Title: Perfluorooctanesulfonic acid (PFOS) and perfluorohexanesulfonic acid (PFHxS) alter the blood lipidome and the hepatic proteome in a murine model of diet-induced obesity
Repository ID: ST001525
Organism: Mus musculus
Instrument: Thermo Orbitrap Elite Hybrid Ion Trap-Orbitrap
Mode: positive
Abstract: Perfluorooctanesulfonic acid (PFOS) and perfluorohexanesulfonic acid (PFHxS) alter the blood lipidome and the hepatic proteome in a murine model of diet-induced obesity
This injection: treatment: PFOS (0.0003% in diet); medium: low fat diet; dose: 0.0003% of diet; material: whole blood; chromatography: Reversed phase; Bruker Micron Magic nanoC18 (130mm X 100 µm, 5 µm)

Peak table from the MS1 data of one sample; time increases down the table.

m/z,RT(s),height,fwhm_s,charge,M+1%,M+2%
498.251,1413,1.3e3,20,-,-,-
847.451,1413,7.7e2,50,-,-,-
430.888,1416,8.1e3,25,-,-,-
432.885,1416,6.9e3,21,-,-,-
498.782,1416,3.4e3,17,2,54,-
633.143,1416,3.1e3,14,1,30,-
496.304,1416,2.7e3,15,2,46,-
611.161,1416,1.5e3,11,-,-,-
436.880,1416,7.5e2,23,-,-,-
490.269,1418,3.1e3,17,2,56,-
454.867,1418,2.0e3,21,-,-,-
552.229,1418,8.3e2,22,-,-,-
456.864,1418,7.6e2,25,-,-,-
362.222,1419,8.7e2,11,-,-,-
384.204,1419,8.6e2,10,-,-,-
547.332,1419,7.8e2,14,-,-,-
564.359,1419,7.1e2,14,-,-,-
740.464,1421,4.2e3,11,1,39,-
723.437,1421,2.2e3,11,-,-,-
736.432,1421,1.7e3,16,1,41,-
745.419,1421,1.6e3,11,-,-,-
601.355,1421,1.3e3,12,-,-,-
591.359,1421,9.4e2,11,-,-,-
373.213,1421,7.8e2,7,-,-,-
761.220,1421,7.4e2,35,-,-,-
472.114,1423,1.2e3,11,-,-,-
613.341,1423,8.8e2,12,-,-,-
503.306,1423,7.2e2,14,-,-,-
359.064,1425,7.4e2,18,-,-,-
574.242,1428,7.5e2,62,-,-,-
592.354,1429,9.1e2,7,-,-,-
1008.793,1431,9.4e2,78,-,-,-
560.773,1432,9.0e2,22,-,-,-
509.804,1434,9.5e3,15,2,60,-
512.282,1434,6.2e3,17,2,64,-
520.795,1434,6.0e3,14,2,39,-
518.317,1434,3.7e3,17,2,49,-
501.291,1436,1.3e4,17,2,55,-
523.272,1437,7.2e3,20,2,53,-
824.485,1437,5.1e3,11,1,34,-
404.233,1437,4.6e3,11,2,38,-
412.746,1437,4.5e3,11,2,53,-
426.215,1437,3.7e3,12,2,42,-
423.737,1437,2.5e3,14,2,48,-
631.353,1437,2.3e3,12,1,36,-
653.335,1437,2.3e3,12,-,-,-
520.264,1437,2.3e3,17,2,64,-
421.260,1437,2.3e3,10,-,-,-
675.380,1437,2.1e3,11,1,40,-
587.327,1437,2.1e3,11,1,28,-
829.440,1437,1.8e3,10,1,48,-
697.362,1437,1.7e3,14,-,-,-
807.459,1437,1.6e3,12,1,74,-
513.285,1437,1.4e3,18,-,-,-
423.206,1437,1.4e3,11,2,46,-
543.301,1437,1.1e3,15,-,-,-
558.296,1437,8.5e2,37,-,-,-
597.152,1437,7.8e2,133,-,-,-
415.224,1439,3.5e3,10,2,43,-
431.092,1439,1.4e3,82,-,-,-
613.341,1443,1.0e3,16,-,-,-
428.891,1445,4.8e3,21,-,-,-
452.870,1445,3.3e3,9,-,-,-
454.867,1445,2.2e3,21,-,-,-
450.873,1445,1.3e3,21,-,-,-
456.864,1445,1.3e3,8,-,-,-
431.891,1445,1.2e3,12,-,-,-
780.459,1445,8.7e2,27,-,-,-
821.820,1445,7.5e2,42,-,-,-
382.220,1445,7.0e2,27,-,-,-
784.490,1446,2.2e3,13,1,50,-
392.749,1446,1.3e3,8,-,-,-
406.217,1446,1.1e3,11,2,48,-
767.464,1446,1.0e3,8,-,-,-
657.367,1446,9.8e2,7,-,-,-
436.879,1446,9.8e2,34,-,-,-
395.227,1446,8.7e2,10,-,-,-
569.315,1446,8.1e2,13,-,-,-
608.385,1446,7.9e2,15,-,-,-
655.352,1446,7.3e2,17,-,-,-
485.112,1446,6.8e2,66,-,-,-
594.157,1448,6.4e3,1818,-,-,-
356.073,1448,2.1e3,66,-,-,-
384.235,1448,1.5e3,9,-,-,-
635.385,1448,8.6e2,16,-,-,-
521.118,1448,7.3e2,38,-,-,-
651.145,1450,2.6e3,212,-,-,-
869.495,1452,1.5e3,19,-,-,-
531.817,1455,1.3e4,19,2,51,-
534.295,1455,8.9e3,17,2,53,-
542.808,1455,8.5e3,19,2,55,-
542.277,1455,3.3e3,20,2,53,-
825.469,1455,1.2e3,36,-,-,-
376.899,1455,8.6e2,55,-,-,-
545.286,1458,1.2e4,17,2,46,-
540.330,1458,5.8e3,19,2,45,-
391.209,1458,1.9e3,23,-,-,-
596.255,1458,1.5e3,23,-,-,-
613.273,1458,9.3e2,8,-,-,-
571.795,1458,8.8e2,27,-,-,-
